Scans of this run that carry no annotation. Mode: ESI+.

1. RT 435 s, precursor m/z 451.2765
strong (>30%): 171.1367 448.7704 451.2767
medium (5-30%): 81.0278 199.1719 200.1738 239.1511 267.0735 332.6761 377.2128 395.1618 448.2658 449.2690 449.7716

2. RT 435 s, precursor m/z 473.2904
strong (>30%): 470.2802 473.2881
medium (5-30%): 127.1095 171.1233 199.1715 200.1324 202.0787 342.1884 397.2930 451.7852 455.7797 470.7885 471.2785 471.7811

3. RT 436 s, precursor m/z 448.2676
strong (>30%): 448.2722
medium (5-30%): 167.0633 171.1420 172.1412 199.1684 200.1760 207.0540 219.0532 255.1417 318.1736 333.1243 351.1311 364.7069 421.1971

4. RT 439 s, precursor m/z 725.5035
strong (>30%): 171.1378 199.1688
medium (5-30%): 172.1413 200.1732 725.5046
weak (<5%): 133.0870 189.1133

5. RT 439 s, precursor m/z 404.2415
strong (>30%): 199.1684 404.2421
medium (5-30%): 171.1394 189.0776 307.1054 318.1680 327.6750 341.1931 395.1594
weak (<5%): 189.0445 233.1038 263.0802 351.1329 377.1544

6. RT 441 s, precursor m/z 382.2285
strong (>30%): 382.2290
medium (5-30%): 189.0482 189.0766 199.1707 202.0972 233.0698 244.1395 251.0779 252.1275 263.0786 305.1583 307.1040 351.1317 377.1469

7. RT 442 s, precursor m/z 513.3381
strong (>30%): 513.3387
medium (5-30%): 85.1001 125.0753 127.1113 199.1809 324.1378 338.2005 392.8092 393.8240 401.1954 441.3060 443.7870 499.0012 511.8133

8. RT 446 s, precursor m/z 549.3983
strong (>30%): 171.1377 199.1688
medium (5-30%): 172.1401 200.1723 443.3401
weak (<5%): 101.0605 289.2001 317.2304 546.3405 549.3950

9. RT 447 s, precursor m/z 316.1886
strong (>30%): 176.0728 231.1654 263.0815 307.1056
medium (5-30%): 95.0828 117.9613 149.0541 173.1354 177.0707 195.0622 199.1686 207.0531 237.0658 245.0768

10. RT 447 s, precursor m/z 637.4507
strong (>30%): 171.1363 199.1667 581.2479
medium (5-30%): 185.1468 200.1724 216.1487 295.2660 303.2097 337.0134 525.1716 527.7653 573.7509 582.2688 621.7358

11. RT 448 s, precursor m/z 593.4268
strong (>30%): 171.1382 199.1682
medium (5-30%): 118.0960 158.9663 172.1419 199.2117 200.1715 294.0956 302.9498 307.1112 310.2904 393.2077 487.3654 549.9453

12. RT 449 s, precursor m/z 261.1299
strong (>30%): 261.1314
medium (5-30%): 95.0869 174.9050
weak (<5%): 167.0714 243.2375

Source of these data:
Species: Homo sapiens
Acquired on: maXis
Study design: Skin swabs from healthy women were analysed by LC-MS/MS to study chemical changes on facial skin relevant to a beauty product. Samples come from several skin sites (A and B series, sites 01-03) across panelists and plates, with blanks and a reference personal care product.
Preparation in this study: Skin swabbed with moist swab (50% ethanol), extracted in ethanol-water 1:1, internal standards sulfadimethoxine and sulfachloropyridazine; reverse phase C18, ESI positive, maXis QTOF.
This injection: clinical group: healthy; extract: ethanol-water 1:1; method: C18 reverse phase, ESI positive, maXis; material: facial skin swab
Study: Shiseido skin samples
